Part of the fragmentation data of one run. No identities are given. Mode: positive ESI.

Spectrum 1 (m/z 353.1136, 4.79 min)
353.1138 [1.00]
298.0567 [0.20]
323.0660 [0.18]
295.0732 [0.10]
325.1200 [0.07]
299.0593 [0.03]
324.0649 [0.03]
296.0729 [0.03]
310.0569 [0.03]
297.0473 [0.03]
311.1022 [0.03]
269.0567 [0.02]
253.0586 [0.02]
270.0590 [0.02]
338.0910 [0.02]
283.0735 [0.02]
284.0885 [0.02]
274.0576 [0.02]

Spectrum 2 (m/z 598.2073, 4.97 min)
272.0924 [1.00]
598.2065 [0.78]
324.1212 [0.36]
352.1177 [0.28]
326.1364 [0.25]
309.1018 [0.18]
555.2166 [0.17]
325.1251 [0.16]
217.0136 [0.14]
273.0938 [0.14]
596.0838 [0.10]
353.1247 [0.09]
310.1030 [0.08]
257.0688 [0.07]
327.1436 [0.06]
556.2200 [0.05]
268.0611 [0.05]
295.0816 [0.05]

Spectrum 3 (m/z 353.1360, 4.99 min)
353.1332 [1.00]
285.0793 [0.21]
325.1201 [0.19]
213.0167 [0.16]
269.0490 [0.10]
286.0834 [0.09]
121.0271 [0.09]
323.0632 [0.08]
299.0770 [0.08]
336.1428 [0.07]
284.0779 [0.07]
271.0478 [0.06]
161.0581 [0.06]
197.1214 [0.06]
351.1950 [0.05]
209.0971 [0.05]
295.0581 [0.05]
243.0792 [0.05]

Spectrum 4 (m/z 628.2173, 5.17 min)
628.2148 [1.00]
382.1271 [0.61]
354.1306 [0.60]
369.1323 [0.28]
355.1343 [0.23]
339.1101 [0.22]
159.1150 [0.21]
330.1543 [0.17]
370.1238 [0.15]
302.0941 [0.15]
383.1335 [0.14]
356.1469 [0.13]
467.3138 [0.12]
217.0116 [0.11]
351.1315 [0.11]
331.1582 [0.10]
282.1457 [0.09]
514.1135 [0.09]

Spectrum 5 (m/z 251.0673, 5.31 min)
251.0679 [1.00]
154.0657 [0.01]

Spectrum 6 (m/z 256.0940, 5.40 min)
229.0491 [1.00]
227.0699 [0.55]
256.0978 [0.31]
217.0508 [0.26]
201.0521 [0.23]
189.0553 [0.20]
213.0549 [0.17]
244.0724 [0.14]
205.0452 [0.14]
193.0499 [0.12]
161.0582 [0.11]
153.0689 [0.10]
217.0876 [0.08]
135.0785 [0.07]
187.0425 [0.07]
177.0504 [0.06]
171.0781 [0.06]
226.0649 [0.06]

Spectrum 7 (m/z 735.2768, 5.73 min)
281.0788 [1.00]
477.1873 [0.60]
282.0819 [0.19]
478.1914 [0.17]
299.0890 [0.15]
259.0967 [0.12]
260.1005 [0.07]
479.2009 [0.03]
300.0897 [0.03]
283.0845 [0.02]
495.1954 [0.02]
433.1978 [0.02]

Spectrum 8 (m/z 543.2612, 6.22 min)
280.1307 [1.00]
286.1193 [0.62]
281.1356 [0.30]
280.2632 [0.15]
258.1494 [0.14]
287.1213 [0.13]
298.2752 [0.09]
202.0851 [0.09]
258.1140 [0.07]
282.1374 [0.07]
281.0802 [0.05]
282.0829 [0.04]
259.1534 [0.04]
281.2687 [0.04]
242.1177 [0.03]
208.0010 [0.02]
258.0739 [0.02]

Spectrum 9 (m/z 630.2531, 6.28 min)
264.0922 [1.00]
386.1458 [0.74]
282.1011 [0.49]
273.0951 [0.37]
395.1496 [0.34]
393.1351 [0.22]
395.6531 [0.18]
189.0546 [0.15]
385.1226 [0.11]
394.1419 [0.10]
280.0859 [0.10]
289.0943 [0.10]
387.1489 [0.10]
508.1657 [0.09]
399.1411 [0.08]
361.0948 [0.08]
257.0821 [0.08]
275.0926 [0.08]

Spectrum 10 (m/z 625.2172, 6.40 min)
392.1271 [1.00]
289.0911 [0.45]
504.1715 [0.40]
393.1271 [0.29]
504.6718 [0.25]
280.0847 [0.25]
401.1312 [0.22]
243.1013 [0.12]
281.0786 [0.11]
227.0704 [0.10]
505.1646 [0.10]
271.0802 [0.10]
383.1288 [0.09]
394.1261 [0.08]
262.0723 [0.08]
506.1506 [0.08]
622.0331 [0.06]
155.0851 [0.06]

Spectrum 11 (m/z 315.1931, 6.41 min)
315.1931 [1.00]
286.0710 [0.11]
282.0837 [0.04]
243.0982 [0.04]
313.1402 [0.04]
313.2346 [0.03]
257.0830 [0.03]
259.0954 [0.03]
258.0793 [0.02]
273.0757 [0.02]
301.0894 [0.02]
229.0833 [0.02]
287.0691 [0.02]
269.1396 [0.01]
264.0729 [0.01]
216.0387 [0.01]
177.0232 [0.01]
211.0664 [0.01]

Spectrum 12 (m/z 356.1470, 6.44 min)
194.0805 [1.00]
356.1492 [0.83]
135.0432 [0.54]
178.0861 [0.17]
195.0871 [0.12]
354.1318 [0.12]
121.0662 [0.08]
296.0893 [0.07]
300.0880 [0.05]
86.0245 [0.05]
310.1063 [0.05]
288.0900 [0.05]
324.0859 [0.04]
182.0854 [0.04]
257.0689 [0.04]
298.0695 [0.03]
105.0724 [0.03]
189.0909 [0.03]

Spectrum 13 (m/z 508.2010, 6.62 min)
267.0999 [1.00]
245.1168 [0.36]
285.1095 [0.13]
395.1547 [0.10]
282.0998 [0.09]
246.1184 [0.09]
395.6525 [0.08]
291.1068 [0.07]
268.1049 [0.07]
281.0807 [0.06]
229.0831 [0.05]
396.1512 [0.04]
259.0950 [0.04]
260.0978 [0.03]
265.0845 [0.03]
264.1229 [0.03]
404.1600 [0.03]
247.1243 [0.03]

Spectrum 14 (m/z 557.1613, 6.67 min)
367.1156 [1.00]
313.0801 [0.65]
557.1614 [0.40]
95.0298 [0.37]
368.1193 [0.30]
455.1165 [0.29]
243.1246 [0.23]
161.0274 [0.21]
321.1210 [0.18]
271.9990 [0.15]
145.0710 [0.15]
143.0560 [0.14]
395.1045 [0.14]
169.0659 [0.12]
157.0686 [0.12]
215.0994 [0.12]
555.0990 [0.11]
195.0772 [0.11]

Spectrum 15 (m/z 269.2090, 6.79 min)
269.2094 [1.00]
251.2017 [0.14]
212.1103 [0.05]
107.0855 [0.05]
257.0608 [0.05]
145.0646 [0.05]
266.0727 [0.04]
252.2023 [0.03]
121.1034 [0.03]
167.0791 [0.03]
229.0809 [0.03]
105.0714 [0.03]
249.0708 [0.03]
196.1205 [0.02]
81.0672 [0.02]
135.0767 [0.02]
182.0900 [0.02]
198.0877 [0.02]

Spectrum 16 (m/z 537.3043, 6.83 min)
537.3031 [1.00]
281.0778 [0.39]
534.3708 [0.21]
535.3750 [0.06]
282.0833 [0.05]
259.0983 [0.05]
313.1468 [0.05]
299.0880 [0.04]
189.0542 [0.04]
229.0873 [0.03]
349.0627 [0.03]
257.0798 [0.02]
203.0699 [0.02]
255.1189 [0.02]
227.0303 [0.02]
533.3665 [0.02]
286.0715 [0.02]
534.2263 [0.02]

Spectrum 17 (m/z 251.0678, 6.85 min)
251.0682 [1.00]
230.9808 [0.03]
195.1040 [0.03]
135.1248 [0.03]
95.0869 [0.03]
105.0303 [0.03]
181.0956 [0.03]
170.1098 [0.03]
212.0700 [0.03]
206.0341 [0.03]
228.9769 [0.03]
121.1088 [0.02]
183.0938 [0.02]
151.0759 [0.02]
195.0694 [0.02]
159.9766 [0.02]
236.1443 [0.02]
249.0692 [0.02]

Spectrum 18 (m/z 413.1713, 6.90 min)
164.0706 [1.00]
413.1701 [0.40]
248.1292 [0.36]
182.0815 [0.27]
181.0736 [0.15]
136.0764 [0.12]
187.0748 [0.11]
165.0742 [0.09]
232.0960 [0.07]
161.0968 [0.07]
249.1313 [0.06]
145.0645 [0.05]
183.0837 [0.03]
146.0602 [0.03]
135.0669 [0.03]
159.0801 [0.02]
149.0468 [0.02]
148.0382 [0.02]

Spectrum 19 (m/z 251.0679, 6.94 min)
251.0674 [1.00]
105.0339 [0.15]
184.1145 [0.13]
119.0830 [0.06]
187.0011 [0.05]
207.0922 [0.05]
229.0847 [0.05]
117.0731 [0.05]
243.1010 [0.05]
141.0908 [0.05]
79.0517 [0.04]
245.0437 [0.04]
145.0613 [0.04]
161.0185 [0.04]
205.1915 [0.04]
134.0551 [0.04]
135.0418 [0.04]
187.0772 [0.04]

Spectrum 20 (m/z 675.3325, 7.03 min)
363.1968 [1.00]
143.0134 [0.61]
243.1725 [0.52]
365.1359 [0.35]
364.1999 [0.23]
244.1750 [0.12]
366.1369 [0.09]
365.1963 [0.06]
163.1479 [0.04]
203.1797 [0.04]
489.1237 [0.03]
361.2328 [0.03]
335.1216 [0.03]
158.9788 [0.03]
147.1164 [0.03]
144.0160 [0.02]
107.0853 [0.02]
261.1840 [0.02]

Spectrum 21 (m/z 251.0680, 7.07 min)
251.0695 [1.00]
249.1134 [0.28]
105.0335 [0.17]
234.1266 [0.17]
220.0688 [0.17]
231.0966 [0.15]
198.0915 [0.14]
207.0986 [0.14]
208.1012 [0.13]
232.1030 [0.12]
133.0645 [0.12]
219.0634 [0.12]
168.0828 [0.10]
189.0546 [0.09]
220.1185 [0.09]
162.0642 [0.08]
149.1287 [0.08]
229.0896 [0.08]

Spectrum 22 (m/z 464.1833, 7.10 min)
265.0836 [1.00]
464.1827 [0.72]
222.0901 [0.16]
266.0871 [0.13]
267.0868 [0.02]
223.0969 [0.02]

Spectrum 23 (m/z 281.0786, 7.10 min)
281.0802 [1.00]
258.0778 [0.07]
97.0633 [0.06]
133.0996 [0.06]
196.1165 [0.06]
222.0866 [0.05]
276.0484 [0.05]
179.0879 [0.04]
131.0480 [0.04]
110.0594 [0.04]
131.0786 [0.04]
83.0546 [0.04]
143.0697 [0.04]
181.0939 [0.04]
229.0441 [0.04]
251.0730 [0.04]
210.1589 [0.03]
85.0634 [0.03]

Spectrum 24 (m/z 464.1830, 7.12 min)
265.0837 [1.00]
464.1851 [0.62]
222.0892 [0.19]
266.0869 [0.13]
223.0916 [0.03]
267.0948 [0.03]
288.0870 [0.02]
145.0999 [0.02]

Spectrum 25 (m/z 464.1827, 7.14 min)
265.0851 [1.00]
464.1829 [0.92]
266.0871 [0.23]
222.0873 [0.22]
265.0367 [0.09]
423.1994 [0.08]
441.2171 [0.08]
200.1057 [0.07]
243.1043 [0.07]
159.1135 [0.06]
279.2103 [0.06]
284.0933 [0.06]
269.1005 [0.06]
462.2534 [0.06]
244.0591 [0.05]
222.1386 [0.05]
283.0961 [0.05]
95.0842 [0.05]

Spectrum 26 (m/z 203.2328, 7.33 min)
203.2325 [1.00]
147.1552 [0.24]
95.1104 [0.20]
119.1163 [0.16]
109.1293 [0.14]
133.1358 [0.14]
161.1748 [0.10]
81.0905 [0.09]
105.0972 [0.08]
121.1323 [0.08]
107.1133 [0.06]
149.1707 [0.05]
175.1946 [0.04]
93.0939 [0.04]
135.1517 [0.04]
148.1591 [0.04]
123.1488 [0.03]
120.1205 [0.02]

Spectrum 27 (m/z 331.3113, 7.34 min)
243.2359 [1.00]
81.0517 [0.97]
111.0707 [0.72]
331.3109 [0.41]
163.1918 [0.16]
244.2383 [0.13]
107.1132 [0.10]
95.1100 [0.09]
169.1293 [0.08]
203.2314 [0.08]
261.2534 [0.07]
147.1542 [0.07]
129.0858 [0.05]
133.1357 [0.05]
119.1166 [0.04]
81.0921 [0.04]
105.0956 [0.03]
112.0749 [0.03]

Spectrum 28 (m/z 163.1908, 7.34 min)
163.1912 [1.00]
107.1133 [0.65]
81.0907 [0.29]
95.1102 [0.07]
93.0942 [0.06]
121.1332 [0.05]
79.0749 [0.05]
108.1165 [0.03]
83.1079 [0.02]
91.0784 [0.02]

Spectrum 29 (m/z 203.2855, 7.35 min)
147.1936 [1.00]
119.1475 [0.71]
133.1706 [0.60]
121.1648 [0.37]
81.1120 [0.33]
105.1246 [0.33]
107.1418 [0.23]
93.1186 [0.19]
145.1752 [0.09]
134.1758 [0.06]
160.2075 [0.05]
106.1276 [0.04]
131.1524 [0.04]
159.1975 [0.04]
120.1510 [0.03]
91.1012 [0.03]
161.1796 [0.03]
79.0933 [0.02]

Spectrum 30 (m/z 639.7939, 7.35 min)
331.3979 [1.00]
243.2993 [0.27]
332.4016 [0.21]
81.0729 [0.16]
111.0991 [0.15]
244.3033 [0.04]
169.1719 [0.04]
333.4063 [0.03]

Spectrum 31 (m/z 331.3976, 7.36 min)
243.2987 [1.00]
81.0732 [0.86]
111.0997 [0.67]
331.3981 [0.27]
244.3023 [0.17]
95.1340 [0.08]
169.1716 [0.08]
81.1114 [0.07]
261.3190 [0.05]
107.1396 [0.05]
121.1639 [0.05]
133.1698 [0.04]
129.1195 [0.04]
127.0715 [0.04]
273.2255 [0.03]
229.2053 [0.03]
119.1460 [0.03]
112.1057 [0.03]

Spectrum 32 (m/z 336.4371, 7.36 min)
93.1189 [1.00]
81.1125 [0.89]
79.0958 [0.57]
107.1408 [0.38]
91.1011 [0.27]
119.1477 [0.21]
314.3469 [0.19]
105.1265 [0.18]
131.1532 [0.17]
263.2878 [0.16]
145.1774 [0.14]
85.1095 [0.12]
108.1480 [0.12]
137.1667 [0.12]
141.0965 [0.12]
133.1685 [0.12]
177.1344 [0.10]
145.0953 [0.10]

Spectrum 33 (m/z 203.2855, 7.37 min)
147.1937 [1.00]
119.1474 [0.87]
133.1704 [0.62]
121.1643 [0.43]
81.1116 [0.29]
107.1410 [0.25]
105.1238 [0.22]
93.1173 [0.15]
159.1993 [0.13]
131.1550 [0.12]
120.1498 [0.11]
145.1768 [0.11]
79.0953 [0.09]
148.1960 [0.08]
173.2237 [0.07]
160.2057 [0.07]
134.1739 [0.07]
91.1001 [0.06]

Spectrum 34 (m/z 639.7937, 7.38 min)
331.3976 [1.00]
243.2986 [0.34]
332.4024 [0.24]
81.0732 [0.20]
111.0991 [0.16]
244.3042 [0.05]
169.1719 [0.03]
261.3190 [0.02]

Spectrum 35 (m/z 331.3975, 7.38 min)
243.2991 [1.00]
81.0734 [0.77]
111.1002 [0.54]
331.3972 [0.30]
273.2185 [0.14]
244.3028 [0.14]
81.1120 [0.11]
217.1254 [0.08]
147.1939 [0.07]
95.1336 [0.07]
169.1711 [0.06]
329.3464 [0.06]
261.3221 [0.06]
133.1706 [0.05]
217.1618 [0.04]
329.3085 [0.04]
107.1410 [0.04]
274.2198 [0.04]

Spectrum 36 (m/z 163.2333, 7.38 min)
107.1406 [1.00]
81.1116 [0.55]
121.1638 [0.11]
79.0950 [0.10]
93.1185 [0.09]
108.1433 [0.07]
134.1773 [0.03]

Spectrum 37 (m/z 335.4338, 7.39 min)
93.1187 [1.00]
81.1128 [0.95]
107.1420 [0.79]
79.0952 [0.76]
133.1702 [0.44]
119.1509 [0.41]
159.2006 [0.40]
177.1390 [0.34]
131.1534 [0.31]
85.1092 [0.27]
94.1248 [0.27]
82.1166 [0.25]
105.1249 [0.25]
147.1949 [0.25]
109.1235 [0.24]
314.8536 [0.24]
159.1152 [0.24]
314.3474 [0.24]

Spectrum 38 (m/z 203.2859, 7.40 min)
119.1479 [1.00]
133.1707 [0.91]
121.1645 [0.88]
147.1935 [0.82]
81.1122 [0.48]
107.1421 [0.42]
105.1242 [0.28]
93.1177 [0.20]
134.1735 [0.15]
159.1994 [0.12]
145.1753 [0.11]
120.1076 [0.08]
160.2040 [0.07]
94.1223 [0.07]
122.9949 [0.07]
176.1342 [0.06]
100.1289 [0.06]
128.1347 [0.05]

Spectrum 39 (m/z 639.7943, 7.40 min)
331.3982 [1.00]
380.3828 [0.72]
256.2671 [0.34]
243.2986 [0.31]
332.4011 [0.26]
381.3867 [0.20]
111.0998 [0.13]
81.0734 [0.11]
257.2692 [0.06]
317.3706 [0.06]
338.2814 [0.05]
229.2076 [0.05]
278.2570 [0.04]
224.2227 [0.04]
333.4015 [0.04]
244.3021 [0.04]
259.2285 [0.04]
313.3068 [0.04]

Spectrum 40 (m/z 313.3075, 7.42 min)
313.3074 [1.00]
257.2158 [0.36]
271.2383 [0.18]
215.1460 [0.11]
203.1390 [0.06]
215.1824 [0.06]
258.2194 [0.05]
259.2311 [0.05]
201.1580 [0.05]
229.2046 [0.05]
229.1702 [0.04]
245.2083 [0.04]
187.1370 [0.04]
217.1630 [0.04]
173.1493 [0.03]
255.2345 [0.03]
272.2423 [0.03]
243.2286 [0.03]

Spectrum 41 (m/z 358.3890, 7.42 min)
256.2675 [1.00]
226.2040 [0.20]
257.2719 [0.19]
224.2243 [0.11]
358.3903 [0.05]
176.1618 [0.03]
227.2081 [0.03]
241.2336 [0.03]
209.1920 [0.02]
274.2879 [0.02]

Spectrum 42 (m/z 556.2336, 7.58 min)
556.2328 [1.00]
487.1421 [0.48]
340.1173 [0.34]
256.0588 [0.20]
284.0551 [0.17]
312.1221 [0.16]
488.1467 [0.16]
553.3347 [0.15]
500.1707 [0.11]
272.0574 [0.10]
243.0637 [0.09]
327.1587 [0.08]
259.0996 [0.07]
244.0614 [0.07]
271.0961 [0.06]
297.1104 [0.06]
341.1185 [0.06]
330.1021 [0.06]

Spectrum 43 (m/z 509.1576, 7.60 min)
281.0787 [1.00]
251.0691 [0.50]
266.1540 [0.21]
339.2902 [0.21]
313.1439 [0.19]
282.0821 [0.18]
299.0896 [0.15]
184.0729 [0.12]
269.0806 [0.12]
264.1377 [0.09]
266.0814 [0.08]
229.0858 [0.07]
265.1431 [0.07]
507.2681 [0.06]
507.2256 [0.06]
104.1050 [0.06]
250.1606 [0.05]
267.1587 [0.05]

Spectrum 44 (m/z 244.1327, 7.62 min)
189.0547 [1.00]
188.0705 [0.68]
244.1332 [0.53]
131.0486 [0.24]
201.0561 [0.16]
187.0403 [0.11]
213.0531 [0.07]
177.0576 [0.06]
134.0571 [0.06]
173.0584 [0.05]
175.0392 [0.05]
227.0712 [0.05]
159.0408 [0.05]
103.0566 [0.04]
215.0685 [0.04]
197.0586 [0.04]
160.0778 [0.04]
203.0659 [0.04]

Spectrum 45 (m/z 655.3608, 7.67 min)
343.2251 [1.00]
123.0415 [0.36]
243.1721 [0.27]
344.2275 [0.24]
345.2401 [0.09]
244.1753 [0.07]
81.0302 [0.05]
181.0860 [0.04]
163.1480 [0.03]
203.1800 [0.03]
124.0463 [0.03]
335.1216 [0.02]
147.1167 [0.02]

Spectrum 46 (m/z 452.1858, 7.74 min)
452.1866 [1.00]
229.0857 [0.36]
168.0803 [0.28]
209.1179 [0.20]
194.0982 [0.16]
187.0414 [0.13]
182.0974 [0.13]
311.2582 [0.11]
183.1040 [0.10]
161.1314 [0.09]
187.1449 [0.09]
121.0289 [0.09]
330.1488 [0.09]
135.1186 [0.08]
203.0749 [0.07]
171.0835 [0.07]
255.0993 [0.07]
159.1189 [0.07]

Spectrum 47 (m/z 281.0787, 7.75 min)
281.0813 [1.00]
271.0829 [0.42]
262.0747 [0.23]
210.0659 [0.12]
262.2585 [0.09]
241.0152 [0.08]
131.0503 [0.08]
264.1349 [0.08]
149.0246 [0.07]
109.0961 [0.07]
219.1453 [0.07]
270.0756 [0.06]
246.0719 [0.06]
272.0817 [0.06]
183.0494 [0.05]
235.0855 [0.05]
111.0776 [0.05]
245.2314 [0.05]

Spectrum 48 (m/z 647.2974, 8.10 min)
349.1408 [1.00]
321.1466 [0.36]
350.1443 [0.20]
322.1495 [0.09]
345.2413 [0.03]
346.2407 [0.03]
351.1482 [0.02]

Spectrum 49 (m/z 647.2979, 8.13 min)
349.1419 [1.00]
321.1453 [0.30]
350.1453 [0.20]
322.1497 [0.15]
345.2404 [0.08]
346.2707 [0.07]
327.1569 [0.06]
229.0836 [0.04]
259.1014 [0.03]
243.1689 [0.03]
351.1501 [0.03]
175.0445 [0.02]
297.1154 [0.02]
321.0969 [0.02]
125.0564 [0.02]
533.2671 [0.02]
324.2880 [0.02]

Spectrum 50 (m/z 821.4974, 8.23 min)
495.3453 [1.00]
496.3485 [0.28]
497.3552 [0.10]

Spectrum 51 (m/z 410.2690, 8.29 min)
410.2693 [1.00]
180.0649 [0.71]
298.1490 [0.11]
164.0679 [0.10]
121.0261 [0.10]
229.0819 [0.09]
161.1331 [0.08]
245.0788 [0.08]
311.1898 [0.08]
255.0605 [0.07]
408.2213 [0.07]
165.0763 [0.06]
342.2086 [0.06]
195.0522 [0.05]
248.1248 [0.05]
246.0852 [0.05]
159.0315 [0.05]
405.1218 [0.04]

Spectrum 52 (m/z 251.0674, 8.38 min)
234.1247 [1.00]
251.0665 [0.93]
220.1117 [0.82]
235.1354 [0.68]
194.0947 [0.21]
206.0936 [0.21]
168.0773 [0.17]
195.0719 [0.16]
211.1438 [0.16]
221.1123 [0.16]
208.1192 [0.15]
205.0866 [0.13]
248.1491 [0.13]
219.1048 [0.12]
83.9285 [0.10]
168.0349 [0.10]
180.0811 [0.10]
201.9855 [0.10]

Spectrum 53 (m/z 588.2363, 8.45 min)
335.1252 [1.00]
588.2352 [0.48]
336.1291 [0.27]
327.1596 [0.11]
277.1082 [0.11]
313.1437 [0.11]
259.0961 [0.09]
519.1643 [0.08]
359.2575 [0.08]
520.1652 [0.08]
276.0966 [0.07]
243.1721 [0.07]
586.2488 [0.06]
385.1011 [0.05]
313.1750 [0.05]
310.1037 [0.05]
314.1522 [0.04]
281.0790 [0.04]

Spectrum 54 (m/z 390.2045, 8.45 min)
349.1415 [1.00]
390.2065 [0.70]
350.1411 [0.13]
388.2021 [0.08]
268.1270 [0.08]
332.1650 [0.08]
327.1592 [0.07]
286.0740 [0.06]
313.1897 [0.06]
370.0916 [0.06]
122.1050 [0.05]
298.0914 [0.05]
195.1098 [0.04]
265.0520 [0.04]
321.2577 [0.04]
328.1619 [0.04]
332.0113 [0.04]
374.0717 [0.04]

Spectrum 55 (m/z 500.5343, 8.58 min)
500.5368 [1.00]
381.3715 [0.35]
497.4843 [0.26]
255.1283 [0.17]
311.2028 [0.15]
498.4876 [0.13]
431.3102 [0.11]
363.3615 [0.11]
413.2973 [0.09]
325.3703 [0.06]
364.3665 [0.06]
161.1711 [0.06]
312.2133 [0.06]
399.3966 [0.06]
201.2145 [0.05]
109.1268 [0.05]
135.1523 [0.05]
441.4833 [0.05]

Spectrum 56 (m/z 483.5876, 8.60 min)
363.4492 [1.00]
381.4701 [0.96]
161.1768 [0.65]
483.5901 [0.51]
259.2267 [0.41]
119.1438 [0.32]
147.1907 [0.32]
133.1672 [0.32]
243.2229 [0.24]
121.1615 [0.22]
107.1378 [0.19]
175.1998 [0.19]
173.2177 [0.18]
189.1484 [0.18]
159.1953 [0.17]
145.1732 [0.17]
465.5685 [0.16]
363.2719 [0.15]

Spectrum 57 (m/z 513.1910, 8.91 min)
513.1917 [1.00]
259.0967 [0.41]
510.2675 [0.32]
245.0792 [0.32]
511.2600 [0.28]
411.1239 [0.27]
257.0828 [0.24]
313.1512 [0.22]
259.0432 [0.19]
282.0870 [0.19]
201.0567 [0.17]
251.0694 [0.16]
107.0841 [0.16]
329.1331 [0.16]
442.1673 [0.15]
170.1075 [0.14]
145.0604 [0.14]
229.0465 [0.14]

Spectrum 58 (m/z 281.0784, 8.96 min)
281.0762 [1.00]
244.1159 [0.17]
125.1280 [0.12]
181.0873 [0.12]
265.2580 [0.12]
156.1802 [0.11]
279.1122 [0.11]
253.0444 [0.10]
89.0610 [0.09]
164.1179 [0.09]
180.0758 [0.09]
170.0977 [0.09]
250.1573 [0.09]
258.0790 [0.09]
111.1096 [0.09]
147.0777 [0.09]
254.1550 [0.09]
250.0911 [0.08]

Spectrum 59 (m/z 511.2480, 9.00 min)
281.0777 [1.00]
251.0682 [0.42]
511.2534 [0.23]
509.2513 [0.18]
299.0906 [0.17]
282.0820 [0.14]
269.0798 [0.13]
509.1915 [0.12]
335.1294 [0.10]
313.1496 [0.10]
266.1585 [0.10]
509.3862 [0.08]
235.1416 [0.07]
259.0930 [0.07]
333.0814 [0.07]
227.0029 [0.07]
300.0885 [0.07]
123.0800 [0.07]

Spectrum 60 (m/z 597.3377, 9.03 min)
217.1194 [1.00]
313.1425 [0.33]
218.1224 [0.17]
357.1686 [0.12]
315.1568 [0.11]
257.0791 [0.11]
386.2032 [0.11]
245.0797 [0.10]
597.3439 [0.10]
266.1558 [0.10]
397.2346 [0.09]
578.2911 [0.08]
229.0847 [0.07]
496.2452 [0.07]
355.2252 [0.06]
595.3949 [0.06]
259.0989 [0.06]
260.1418 [0.06]

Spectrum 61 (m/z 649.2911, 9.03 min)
338.1007 [1.00]
310.1062 [0.69]
649.2954 [0.63]
340.1178 [0.43]
321.1440 [0.32]
315.1429 [0.31]
259.0985 [0.26]
313.1426 [0.21]
310.0691 [0.18]
603.2489 [0.18]
327.1609 [0.16]
570.2147 [0.15]
271.1030 [0.14]
339.1015 [0.13]
268.0560 [0.13]
420.1452 [0.11]
264.1354 [0.10]
308.0852 [0.09]

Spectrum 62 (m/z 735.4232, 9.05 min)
403.1891 [1.00]
335.1245 [0.49]
334.1178 [0.25]
404.1921 [0.24]
336.1292 [0.08]
355.2238 [0.06]
353.2645 [0.03]
405.2002 [0.03]
479.3512 [0.03]
319.0942 [0.03]
356.2263 [0.02]
313.1460 [0.02]

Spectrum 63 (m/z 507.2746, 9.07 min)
313.1434 [1.00]
314.1474 [0.18]
281.0799 [0.17]
257.0799 [0.14]
271.0942 [0.11]
251.0696 [0.06]
507.2765 [0.06]
215.0320 [0.05]
229.0869 [0.05]
245.0805 [0.05]
229.0510 [0.03]
201.0903 [0.03]
311.1265 [0.03]
203.0335 [0.03]
269.0758 [0.03]
258.0861 [0.02]
259.0957 [0.02]
266.1540 [0.02]

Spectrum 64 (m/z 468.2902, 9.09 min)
252.1751 [1.00]
196.1117 [0.54]
468.2910 [0.49]
412.2271 [0.38]
339.2907 [0.27]
183.0413 [0.26]
181.0872 [0.26]
253.1786 [0.16]
413.2292 [0.11]
184.1116 [0.10]
340.2928 [0.10]
155.0099 [0.09]
180.0810 [0.09]
182.0948 [0.09]
368.3517 [0.08]
197.1153 [0.08]
311.2953 [0.06]
195.1027 [0.05]

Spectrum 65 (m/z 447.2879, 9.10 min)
445.2920 [1.00]
343.2247 [0.41]
183.0421 [0.24]
404.1938 [0.17]
181.0864 [0.12]
403.1917 [0.10]
161.1321 [0.10]
335.1228 [0.08]
344.2297 [0.08]
155.0096 [0.07]
119.0844 [0.06]
145.1026 [0.05]
336.1327 [0.05]
334.1196 [0.04]
98.9849 [0.04]
91.0534 [0.04]
125.0565 [0.03]
250.1563 [0.03]

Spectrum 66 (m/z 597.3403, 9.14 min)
217.1202 [1.00]
315.1588 [0.63]
386.2064 [0.39]
387.2130 [0.25]
311.1304 [0.24]
357.1736 [0.22]
310.1085 [0.20]
338.1015 [0.20]
523.3063 [0.20]
597.3329 [0.18]
162.0662 [0.15]
316.1622 [0.15]
551.2914 [0.13]
218.1210 [0.12]
595.3990 [0.12]
536.2192 [0.11]
257.0769 [0.11]
287.0803 [0.11]

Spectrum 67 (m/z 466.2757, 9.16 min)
250.1588 [1.00]
466.2762 [0.72]
183.0416 [0.55]
339.2904 [0.54]
234.1258 [0.19]
251.1635 [0.19]
155.0102 [0.17]
340.2971 [0.12]
235.1333 [0.11]
447.2830 [0.11]
236.1396 [0.09]
220.1121 [0.08]
98.9834 [0.08]
127.0151 [0.08]
316.2084 [0.07]
408.1946 [0.07]
448.2967 [0.05]
201.0517 [0.05]

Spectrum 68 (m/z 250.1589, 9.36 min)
250.1590 [1.00]
235.1334 [0.53]
234.1278 [0.51]
220.1110 [0.36]
205.0882 [0.09]
194.0979 [0.07]
196.1135 [0.07]
181.0889 [0.07]
180.0803 [0.07]
236.1373 [0.06]
221.1142 [0.06]
168.0816 [0.06]
206.0977 [0.05]
232.1125 [0.05]
248.1457 [0.04]
218.0956 [0.04]
219.1040 [0.04]
203.0652 [0.04]

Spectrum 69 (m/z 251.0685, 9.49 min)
196.1109 [1.00]
251.0712 [0.89]
181.0879 [0.86]
180.0804 [0.53]
234.1271 [0.43]
220.1107 [0.33]
237.1540 [0.27]
194.0986 [0.26]
184.1146 [0.24]
167.0726 [0.22]
182.0961 [0.22]
195.1062 [0.21]
168.0798 [0.20]
235.1309 [0.18]
197.1115 [0.17]
212.0718 [0.14]
205.0858 [0.13]
203.2460 [0.13]

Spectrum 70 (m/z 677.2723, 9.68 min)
403.1881 [1.00]
677.2715 [0.63]
404.1924 [0.28]
349.1407 [0.05]
402.1841 [0.04]
297.0744 [0.04]
405.1927 [0.03]

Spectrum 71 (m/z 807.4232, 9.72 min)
427.2246 [1.00]
403.1884 [0.58]
428.2290 [0.27]
404.1930 [0.14]
429.2289 [0.03]
250.1587 [0.03]
335.1281 [0.02]
405.2420 [0.02]

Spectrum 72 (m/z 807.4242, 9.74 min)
427.2249 [1.00]
403.1898 [0.53]
428.2282 [0.25]
404.1903 [0.15]
250.1598 [0.04]
429.2340 [0.03]
189.0536 [0.02]

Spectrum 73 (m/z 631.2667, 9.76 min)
403.1889 [1.00]
404.1905 [0.30]
631.2657 [0.15]
335.1229 [0.09]
251.0670 [0.07]
334.1150 [0.04]
319.0928 [0.04]
229.0865 [0.04]
310.1054 [0.03]
338.1044 [0.03]
405.2390 [0.03]
268.1703 [0.03]
405.2049 [0.03]
483.3377 [0.02]
269.1175 [0.02]
173.0810 [0.02]
174.1003 [0.02]
147.1166 [0.02]

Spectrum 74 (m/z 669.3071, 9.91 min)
345.2403 [1.00]
349.1412 [0.67]
203.0321 [0.59]
585.2123 [0.44]
243.1741 [0.42]
529.1535 [0.38]
669.3088 [0.32]
327.1271 [0.24]
586.2191 [0.24]
243.0673 [0.23]
667.4557 [0.21]
604.2345 [0.20]
346.2464 [0.19]
641.2762 [0.17]
273.0803 [0.17]
603.2327 [0.16]
613.2473 [0.16]
81.0302 [0.16]

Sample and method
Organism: Citrus sinensis
Mass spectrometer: maXis 4G
Preparation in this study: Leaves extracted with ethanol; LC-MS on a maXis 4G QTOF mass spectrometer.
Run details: material: leaf; method: maXis 4G LC-MS; extract: ethanol
Title: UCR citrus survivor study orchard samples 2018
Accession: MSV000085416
